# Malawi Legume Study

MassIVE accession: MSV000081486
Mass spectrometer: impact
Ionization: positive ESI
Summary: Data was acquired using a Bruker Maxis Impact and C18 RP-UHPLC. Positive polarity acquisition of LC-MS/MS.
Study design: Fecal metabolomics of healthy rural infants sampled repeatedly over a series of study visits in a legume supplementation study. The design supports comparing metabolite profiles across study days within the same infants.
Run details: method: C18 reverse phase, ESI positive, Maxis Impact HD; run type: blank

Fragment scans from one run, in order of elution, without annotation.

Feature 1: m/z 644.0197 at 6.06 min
M/Z,rel. int.
80.9505,0.047
168.9016,0.052
170.9037,0.047
179.0101,0.058
207.0040,0.066
220.0196,0.080
226.9688,0.055
238.8867,0.064
267.0096,0.055
288.9684,0.069
327.1806,0.102
336.1224,0.072
337.1024,0.080
338.1042,0.064
341.0975,0.086
358.2391,0.050
373.9257,0.047
384.8411,0.061
407.0661,0.097
422.8214,0.064
518.0027,0.047
529.8411,0.097
546.2438,0.047
551.0649,0.055
553.0174,0.069
556.6843,0.047
575.1188,0.075
585.2006,0.058
586.0788,0.072
598.8342,0.055
602.0348,0.094
605.3605,0.058
612.2208,0.058
620.9441,0.055
641.2324,0.061
644.0161,1.000

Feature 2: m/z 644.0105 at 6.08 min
M/Z,rel. int.
157.1178,0.050
158.0275,0.052
174.8826,0.054
227.1292,0.075
228.8835,0.052
242.2880,0.059
251.0780,0.045
266.9928,0.036
315.0434,0.036
337.0906,0.063
341.9284,0.038
366.1475,0.102
367.9775,0.038
372.8119,0.066
415.1633,0.054
422.9287,0.045
425.1307,0.050
441.1915,0.045
484.9625,0.036
486.9648,0.043
515.7625,0.048
523.4767,0.048
527.1525,0.045
531.0819,0.041
552.9914,0.068
554.9631,0.043
586.5508,0.045
587.9454,0.038
606.1946,0.043
625.3851,0.057
641.0070,0.075
642.4844,0.041
644.0104,1.000

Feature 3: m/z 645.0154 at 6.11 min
M/Z,rel. int.
127.0394,0.352
133.0844,0.338
136.9194,0.380
144.9936,0.479
164.9862,0.225
174.9849,0.296
281.0426,0.254
298.1704,0.225
313.2818,0.479
319.0577,0.268
336.0403,0.408
339.8861,0.268
347.0416,0.240
380.1532,0.296
408.1458,0.338
444.9535,0.254
453.3064,0.380
453.4294,0.366
457.7710,0.366
492.3201,0.338
503.1514,0.366
518.0064,0.225
520.2720,0.423
528.8519,0.225
540.4080,0.352
545.2084,0.268
553.5092,0.324
566.2237,0.268
567.9583,0.366
571.5303,0.366
591.8784,0.268
603.9862,0.282
624.3672,0.310
633.9949,0.395
640.3260,0.254
645.0160,1.000

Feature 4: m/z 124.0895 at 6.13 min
M/Z,rel. int.
84.0614,0.065
116.9693,0.051
124.0873,1.000

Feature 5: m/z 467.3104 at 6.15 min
M/Z,rel. int.
81.0323,0.070
138.9050,0.057
139.0703,0.055
173.0175,0.041
186.1275,0.102
219.8927,0.048
245.0671,0.043
271.9237,0.036
276.9455,0.043
281.1757,0.048
283.2537,0.041
295.1583,0.070
308.0841,0.055
314.9357,0.061
315.0886,0.055
337.1094,0.057
366.8747,0.043
386.0142,0.043
407.0574,0.057
410.2048,0.048
415.2830,0.057
422.4818,0.080
446.2666,0.048
451.2868,0.036
455.7444,0.036
464.3053,0.064
464.7832,0.041
465.3055,0.055
467.3084,1.000

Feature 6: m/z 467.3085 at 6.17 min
M/Z,rel. int.
101.0609,0.040
177.9548,0.027
191.0217,0.037
204.9190,0.029
219.9960,0.042
244.1537,0.042
262.9165,0.029
266.9720,0.049
267.9893,0.035
280.8849,0.057
289.1330,0.027
293.0384,0.029
298.1615,0.032
303.3206,0.029
305.2091,0.044
319.1758,0.029
347.1208,0.035
406.7265,0.032
426.2675,0.069
452.4064,0.055
456.2086,0.029
461.2260,0.029
464.2588,0.029
464.8022,0.047
467.3096,1.000

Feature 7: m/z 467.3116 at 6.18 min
M/Z,rel. int.
115.0769,0.088
128.9493,0.071
186.1196,0.071
189.0063,0.116
197.0432,0.071
210.9679,0.109
211.9367,0.075
219.0173,0.054
229.0735,0.058
235.1656,0.058
242.9214,0.068
250.9283,0.065
266.9213,0.058
290.1357,0.065
291.1248,0.068
291.2135,0.065
314.1999,0.058
346.6551,0.075
373.9629,0.088
424.8182,0.058
425.1204,0.058
426.9568,0.099
427.3137,0.068
457.7414,0.068
464.2582,0.085
464.2975,0.058
465.0711,0.109
467.3098,1.000

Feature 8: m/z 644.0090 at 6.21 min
M/Z,rel. int.
103.0404,0.053
121.0664,0.056
167.0327,0.056
191.9323,0.075
222.9065,0.050
227.1045,0.058
237.1123,0.100
237.1689,0.056
242.2813,0.053
256.1452,0.067
269.0201,0.086
315.0204,0.056
317.0588,0.067
350.8866,0.047
354.9588,0.044
359.0836,0.086
392.9831,0.053
403.0076,0.044
413.0233,0.044
451.1225,0.064
467.1687,0.047
477.0976,0.047
480.2770,0.128
522.8779,0.064
580.9122,0.056
590.6804,0.072
597.9587,0.047
613.9515,0.056
622.0281,0.053
641.0161,0.072
642.0188,0.056
644.0089,1.000

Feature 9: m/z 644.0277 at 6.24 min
M/Z,rel. int.
207.0625,0.568
224.9986,0.568
264.2221,0.595
336.9453,0.595
340.0943,0.703
386.1301,0.595
415.1194,0.514
422.9487,0.595
461.1919,0.568
462.0903,0.703
509.9995,0.919
556.4431,0.459
562.9682,0.487
582.9426,0.730
586.2323,0.459
599.0742,0.811
603.5582,1.000
616.8753,0.459
624.3811,0.595
637.5699,0.487
641.4146,0.946

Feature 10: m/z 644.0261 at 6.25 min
M/Z,rel. int.
101.0953,0.302
110.0708,0.177
111.0042,0.261
183.0498,0.198
207.0055,0.177
217.0563,0.333
230.1012,0.198
237.9221,0.396
276.9747,0.240
281.0532,0.323
290.9305,0.438
300.9758,0.219
329.1767,0.177
331.0227,0.313
347.1766,0.229
400.2564,0.271
429.0463,0.323
457.9315,0.261
466.1604,0.177
473.0307,0.240
482.1558,0.250
483.2706,0.292
496.7390,0.396
499.0328,0.198
503.9915,0.219
507.4801,0.250
512.9638,0.323
538.0173,0.302
587.2390,0.198
601.2032,0.208
612.0507,0.219
621.8979,0.177
632.5859,0.198
640.4283,1.000
641.4352,0.333
642.4328,0.292

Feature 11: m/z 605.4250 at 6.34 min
M/Z,rel. int.
106.0524,0.062
136.9321,0.071
139.0954,0.112
145.0269,0.047
183.1135,0.053
197.0511,0.085
202.9707,0.076
257.0224,0.115
291.1550,0.062
292.1399,0.062
304.1396,0.071
341.2070,0.047
366.1284,0.050
373.0984,0.059
387.1436,0.056
408.7921,0.050
427.1205,0.071
432.7878,0.047
455.8752,0.071
472.1132,0.059
474.2000,0.059
507.6531,0.068
519.2623,0.071
526.3900,0.056
529.9748,0.050
531.1724,0.056
535.2513,0.059
536.9653,0.100
540.0270,0.050
544.8969,0.062
552.1425,0.065
562.8374,0.065
579.0427,0.056
580.0189,0.053
603.8595,0.076
605.4198,1.000

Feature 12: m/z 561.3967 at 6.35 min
M/Z,rel. int.
128.9536,0.041
141.9958,0.081
162.9995,0.071
168.0339,0.048
204.9956,0.076
231.0919,0.048
289.1639,0.079
304.8617,0.048
323.1092,0.041
361.2807,0.066
381.8540,0.056
391.4046,0.059
393.3044,0.071
411.2033,0.056
461.8899,0.048
468.8920,0.043
485.8711,0.092
492.2730,0.048
505.0802,0.066
529.6793,0.053
544.4833,0.043
559.8116,0.064
561.3962,1.000

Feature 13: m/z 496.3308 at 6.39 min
M/Z,rel. int.
100.1009,0.045
157.0089,0.062
160.0056,0.038
163.0039,0.047
168.0424,0.045
168.9016,0.047
180.8972,0.043
186.1260,0.076
209.0358,0.045
213.1064,0.057
259.1683,0.050
261.9627,0.050
264.2747,0.062
282.2039,0.047
291.2178,0.062
313.2773,0.047
322.3116,0.057
337.0942,0.038
347.1765,0.118
361.9727,0.040
402.1281,0.045
410.0969,0.043
478.0239,0.081
494.8051,0.038
496.3325,1.000

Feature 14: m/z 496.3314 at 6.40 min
M/Z,rel. int.
115.1072,0.031
117.0901,0.060
122.0055,0.034
133.0836,0.023
157.0544,0.033
173.0202,0.037
175.1373,0.026
177.1094,0.027
186.1248,0.020
194.9370,0.022
211.0283,0.019
233.1725,0.024
258.9117,0.019
264.9745,0.027
271.1603,0.020
281.1635,0.047
289.0657,0.036
298.9197,0.033
302.2119,0.034
311.2554,0.044
313.2759,0.081
318.0542,0.022
321.9620,0.023
326.2708,0.031
327.1991,0.025
387.9592,0.022
393.2291,0.024
441.2678,0.031
473.2803,0.036
485.8430,0.026
486.6914,0.023
493.8127,0.056
496.3340,1.000

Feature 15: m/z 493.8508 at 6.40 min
M/Z,rel. int.
168.0410,0.800
178.9962,0.886
209.0716,0.543
213.9791,1.000
215.1486,0.886
234.8959,0.600
236.2364,0.543
237.0255,0.857
276.0373,0.686
293.1741,0.600
295.0773,0.543
313.2690,0.514
328.8611,0.686
393.1732,0.571
405.9415,0.686
407.8895,0.628
447.9780,0.628
449.8149,0.857
463.2548,0.600
473.5117,0.628
480.2665,0.714
491.2232,0.771

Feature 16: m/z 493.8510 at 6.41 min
M/Z,rel. int.
81.0295,0.483
106.0484,0.569
140.9999,0.500
175.1326,1.000
186.1263,0.862
215.1388,0.431
250.1385,0.604
260.9133,0.293
261.0386,0.586
261.1463,0.362
281.1643,0.431
288.9797,0.362
294.9341,0.379
301.2664,0.431
308.0140,0.500
313.2638,0.431
319.1943,0.431
326.9897,0.328
361.0974,0.362
366.9965,0.328
371.2411,0.396
374.8502,0.328
377.0276,0.328
390.2383,0.431
408.0315,0.431
410.0580,0.276
456.8882,0.448
468.8100,0.293
473.4378,0.310

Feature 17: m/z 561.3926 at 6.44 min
M/Z,rel. int.
140.0656,0.056
141.1174,0.078
195.0240,0.051
218.9402,0.043
233.1516,0.051
258.0904,0.046
262.9822,0.059
281.0629,0.056
282.1425,0.078
297.0578,0.075
302.0579,0.046
319.0361,0.078
321.0401,0.054
326.8816,0.062
345.1502,0.062
378.8178,0.051
421.0985,0.048
446.2716,0.099
450.1981,0.054
455.2411,0.062
459.2376,0.059
465.0177,0.064
474.9080,0.046
475.5363,0.080
492.3007,0.046
496.8327,0.072
517.1000,0.059
524.0200,0.070
559.3198,0.046
559.4083,0.059
561.3953,1.000

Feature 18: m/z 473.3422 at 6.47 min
M/Z,rel. int.
80.9487,0.077
89.0618,0.053
117.0896,0.053
133.0844,0.063
176.0272,0.058
188.9904,0.107
197.1164,0.065
204.8894,0.051
232.1601,0.061
262.1483,0.075
285.2373,0.058
339.0382,0.082
413.1307,0.051
424.9961,0.075
429.0076,0.075
436.0258,0.044
440.8907,0.109
473.3436,1.000

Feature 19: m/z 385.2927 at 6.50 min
M/Z,rel. int.
128.0182,0.047
160.0796,0.034
169.0496,0.040
186.8354,0.032
188.9087,0.057
189.9895,0.049
224.0140,0.045
236.9455,0.030
324.3336,0.061
329.1491,0.042
347.2356,0.040
355.0583,0.030
366.0396,0.040
370.0259,0.038
373.2777,0.059
379.2333,0.042
383.2005,0.047
383.2832,0.044
383.3984,0.032
385.2923,1.000

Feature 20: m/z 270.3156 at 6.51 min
M/Z,rel. int.
83.0849,0.075
85.1026,0.059
98.0011,0.095
125.1347,0.067
142.9482,0.053
143.0892,0.061
148.0121,0.134
152.0633,0.078
157.0457,0.070
168.8662,0.064
176.9734,0.073
182.8965,0.059
216.1171,0.087
228.8755,0.045
230.1396,0.047
237.9623,0.084
243.9000,0.061
266.9040,0.078
267.0573,0.053
267.1275,0.123
270.3193,1.000

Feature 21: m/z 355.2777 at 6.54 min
M/Z,rel. int.
75.0264,0.168
95.0145,0.100
97.1017,0.069
125.0628,0.062
147.1021,0.089
184.0726,0.082
195.0053,0.055
205.1623,0.069
218.9160,0.062
247.9935,0.079
257.1060,0.065
272.1537,0.093
289.8962,0.079
309.8550,0.069
329.1537,0.110
331.3025,0.158
338.3381,0.124
340.3580,0.103
353.1826,0.055
353.3195,0.182
355.2810,1.000

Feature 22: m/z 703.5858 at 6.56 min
M/Z,rel. int.
86.8654,0.042
99.9896,0.042
125.0015,0.042
172.9744,0.054
174.0209,0.045
184.0724,1.000
185.0773,0.052
203.1112,0.045
207.0963,0.052
214.0429,0.038
327.3004,0.064
336.9247,0.059
354.0414,0.052
370.8968,0.049
374.8476,0.045
383.3568,0.078
393.8021,0.059
402.8430,0.068
414.2268,0.078
427.9772,0.040
498.5522,0.056
501.2997,0.040
536.8785,0.038
559.2904,0.068
564.5206,0.049
566.5551,0.085
610.7820,0.045
644.0005,0.082
667.3755,0.092
670.4791,0.045
685.0709,0.049
687.5068,0.047
700.4495,0.071
701.6970,0.042
703.5957,0.136

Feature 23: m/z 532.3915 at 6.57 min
M/Z,rel. int.
136.0071,0.086
249.1448,0.066
275.1457,0.083
302.9628,0.076
317.0654,0.055
319.1000,0.097
387.2541,0.059
423.2634,0.086
427.8810,0.072
434.3113,0.093
442.1409,0.055
446.8660,0.069
449.3758,0.062
451.1249,0.076
464.0522,0.114
473.2642,0.172
484.5605,0.076
493.1531,0.083
496.7982,0.062
513.0609,0.055
529.2561,0.097
530.0656,0.079
532.3911,1.000

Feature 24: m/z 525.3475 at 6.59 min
M/Z,rel. int.
88.0414,0.278
95.0479,0.077
95.0880,0.080
97.0945,0.063
99.0807,0.058
106.0339,0.069
106.0528,0.234
117.0922,0.140
133.0905,0.063
159.1098,0.102
195.1283,0.077
255.1690,0.077
267.2734,0.099
290.1451,0.115
314.1246,0.063
315.2854,0.080
327.2069,0.258
339.2837,0.060
341.2702,0.091
341.3091,0.547
342.2993,0.198
342.9222,0.060
342.9809,0.066
354.2911,0.107
421.2740,0.294
434.6942,0.091
462.9426,0.082
486.8071,0.069
488.3132,0.077
503.0910,0.085
503.8065,0.080
508.3007,0.082
509.3051,0.096
509.4105,0.203
522.6034,0.115
525.3511,1.000

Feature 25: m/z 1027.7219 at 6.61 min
M/Z,rel. int.
147.0143,0.043
208.0282,0.068
209.0765,0.045
289.9376,0.036
292.0159,0.041
321.2179,0.039
328.9970,0.059
351.0170,0.039
401.0046,0.043
415.8756,0.068
463.1691,0.059
569.0468,0.048
614.6295,0.055
629.0478,0.043
644.6396,0.039
654.9228,0.055
676.3499,0.043
681.7835,0.073
684.8375,0.048
700.7769,0.045
726.5536,0.039
727.5908,0.041
757.2057,0.052
758.9675,0.043
811.0688,0.052
888.8983,0.039
923.1620,0.039
932.7468,0.075
961.5295,0.039
966.9430,0.039
988.0548,0.068
1001.8985,0.043
1014.0811,0.048
1021.1824,0.041
1023.7447,0.080
1027.7140,1.000

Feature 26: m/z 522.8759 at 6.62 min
M/Z,rel. int.
89.0605,0.104
122.0288,0.115
132.9840,0.135
149.0251,0.104
173.1179,0.125
175.1364,0.161
177.1178,0.125
181.9886,0.094
187.1257,0.151
193.0363,0.125
209.0741,0.104
224.0953,0.172
260.0434,0.151
264.9010,0.094
273.1880,0.177
289.1294,0.109
298.3447,0.115
305.1308,0.109
310.2171,0.109
321.0382,0.104
339.2936,0.234
341.3035,1.000
347.0854,0.115
354.2985,0.130
401.0923,0.099
419.2108,0.130
432.3307,0.161
434.2859,0.156
472.9685,0.120
493.1213,0.151
498.2235,0.104
508.2934,0.120
509.4123,0.167
514.3639,0.208
521.3491,0.109
522.8752,0.276

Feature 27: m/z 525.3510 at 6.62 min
M/Z,rel. int.
81.0674,0.019
88.0377,0.054
98.9850,0.042
99.0779,0.021
106.0511,0.062
117.0884,0.052
129.0335,0.020
133.0839,0.032
139.0801,0.022
145.1203,0.023
157.1067,0.029
174.9988,0.020
176.1367,0.033
186.1182,0.023
215.1472,0.064
244.1673,0.021
260.0525,0.081
276.9154,0.021
306.9767,0.019
313.9659,0.023
339.2849,0.022
341.3086,0.187
342.3130,0.068
421.2769,0.048
482.9933,0.023
483.0182,0.021
486.2050,0.021
509.3076,0.039
509.4154,0.024
516.9006,0.024
522.3423,0.075
522.5703,0.039
522.6163,0.023
522.8242,0.022
523.5914,0.033
525.3541,1.000

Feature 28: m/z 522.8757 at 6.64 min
M/Z,rel. int.
95.0864,0.274
99.0809,0.343
100.0833,0.356
115.0734,0.329
117.0876,0.247
118.0957,0.274
126.9929,0.233
240.9703,0.274
249.1020,0.397
269.8446,0.356
277.9405,0.247
291.2130,0.329
310.2109,0.534
329.0154,0.521
332.2110,0.260
339.2758,0.356
341.3046,1.000
341.3341,0.534
344.0159,0.247
347.1788,0.260
354.2925,0.630
370.9214,0.274
393.0314,0.329
395.1556,0.384
419.2585,0.233
508.3056,0.260
509.4041,0.603
514.3165,0.438
519.1002,0.397
520.2676,0.219
521.3517,0.425

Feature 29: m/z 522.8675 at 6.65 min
M/Z,rel. int.
81.0317,0.235
99.0781,0.141
117.0938,0.208
133.0856,0.188
173.0127,0.154
175.1221,0.161
186.1198,0.154
202.9222,0.134
207.1204,0.174
233.1699,0.208
265.2443,0.121
272.0366,0.128
307.1563,0.128
308.2924,0.161
320.6860,0.128
320.7390,0.134
337.2804,0.174
340.2957,0.148
341.3067,1.000
342.3161,0.154
421.2713,0.161
438.0756,0.188
449.2830,0.174
451.2126,0.128
476.2902,0.154
477.1814,0.161
494.7807,0.181
506.2709,0.201
509.4029,0.128
514.8600,0.174
520.2553,0.161
521.0101,0.235

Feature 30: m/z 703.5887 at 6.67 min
M/Z,rel. int.
86.0948,0.056
104.1100,0.052
120.9661,0.038
156.9911,0.032
162.9809,0.048
184.0747,1.000
195.1010,0.036
220.9105,0.040
241.0119,0.038
298.3109,0.036
309.9183,0.062
310.9485,0.076
325.9970,0.040
333.3257,0.034
454.2374,0.054
468.0045,0.038
470.8634,0.036
533.2939,0.040
540.3677,0.038
569.0986,0.036
602.0281,0.034
642.0121,0.036
644.0057,0.052
644.0543,0.062
657.1636,0.036
699.5244,0.036
701.4531,0.044

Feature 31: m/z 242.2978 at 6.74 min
M/Z,rel. int.
84.9586,0.676
106.9521,0.784
110.9636,0.757
159.9834,0.568
186.9871,0.514
208.0624,1.000
216.2265,0.838
221.0053,0.568

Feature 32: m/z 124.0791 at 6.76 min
M/Z,rel. int.
94.0375,1.000

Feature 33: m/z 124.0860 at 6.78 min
M/Z,rel. int.
83.0580,0.041
124.0866,1.000

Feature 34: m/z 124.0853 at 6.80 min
M/Z,rel. int.
83.0595,0.068
124.0861,1.000

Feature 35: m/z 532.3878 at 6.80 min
M/Z,rel. int.
115.0786,0.189
117.0907,0.173
169.0461,0.126
175.1224,0.347
176.0147,0.252
204.1579,0.284
217.1075,0.150
271.1546,0.150
283.2462,0.173
291.1956,0.197
292.2179,0.165
314.9158,0.126
330.8564,0.134
343.0698,0.126
400.3159,0.142
445.1416,0.220
466.8932,0.165
474.7209,0.134
496.6932,0.165
501.0640,0.165
506.9652,0.134
520.8093,0.134
528.2349,0.126
532.3912,1.000

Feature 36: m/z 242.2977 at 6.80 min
M/Z,rel. int.
85.1037,0.559
127.0748,0.618
163.1013,0.883
182.0319,0.706
231.1384,1.000

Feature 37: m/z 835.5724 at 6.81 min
M/Z,rel. int.
123.0735,0.063
161.0945,0.060
184.0712,0.178
211.0371,0.060
281.9090,0.073
378.9142,0.070
424.9734,0.060
425.0566,0.051
441.2630,0.063
448.9779,0.098
468.2812,0.086
527.9570,0.060
542.0040,0.054
574.4763,0.051
574.5223,0.108
575.5277,0.063
585.2377,0.070
635.2326,0.051
653.4869,0.060
653.6055,0.070
681.0890,0.092
793.0935,0.073
798.2732,0.067
817.3669,0.073
819.2602,0.057
821.9158,0.057
825.9886,0.057
831.5978,0.095
831.6917,0.060
832.3444,0.063
832.4400,0.054
832.5026,0.095
832.7063,0.105
835.5735,1.000

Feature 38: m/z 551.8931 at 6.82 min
M/Z,rel. int.
117.0929,1.000
131.0701,0.491
145.0985,0.368
157.1845,0.474
175.1194,0.368
186.1250,0.789
215.1587,0.281
216.9948,0.298
223.0933,0.421
226.1665,0.632
226.9765,0.333
233.1591,0.421
233.1801,0.333
247.1379,0.579
273.1920,0.404
282.2732,0.421
283.2577,0.456
298.3018,0.316
298.3587,0.544
299.3474,0.421
319.1948,0.386
329.9393,0.386
333.7664,0.351
334.9509,0.351
362.8478,0.316
382.3337,0.351
429.3000,0.509
452.0150,0.438
531.6522,0.509
549.9934,0.474

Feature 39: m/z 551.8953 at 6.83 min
M/Z,rel. int.
87.0421,0.500
117.0935,0.500
186.1198,1.000
210.0040,0.717
221.2075,0.630
252.1222,0.435
256.9688,0.478
263.0333,0.457
273.1912,0.609
285.8912,0.652
298.3470,0.739
299.3550,0.935
300.8962,0.543
314.1974,0.565
346.2382,0.457
350.9082,0.435
351.9486,0.478
352.1437,0.522
358.0209,0.674
367.2614,0.565
368.6997,0.956
390.1953,0.457
444.2414,0.413
487.0455,0.565
546.3141,0.435
549.9910,0.478

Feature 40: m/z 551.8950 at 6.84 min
M/Z,rel. int.
97.0039,0.811
99.0744,0.567
157.1029,0.865
170.0862,0.567
177.1119,0.891
186.1252,0.919
208.1663,0.676
215.1445,0.648
237.2260,0.811
242.0339,0.595
248.9744,0.595
263.2547,0.648
273.1738,0.622
281.9369,0.540
302.2184,1.000
322.8618,0.622
331.2289,0.595
369.3430,0.946
395.8650,0.811
396.9725,0.973
403.9290,0.567
436.7709,0.622
451.2476,0.648
478.3540,0.757
508.9892,1.000
532.9084,1.000
543.3571,0.757
546.0768,0.784
549.3154,0.891
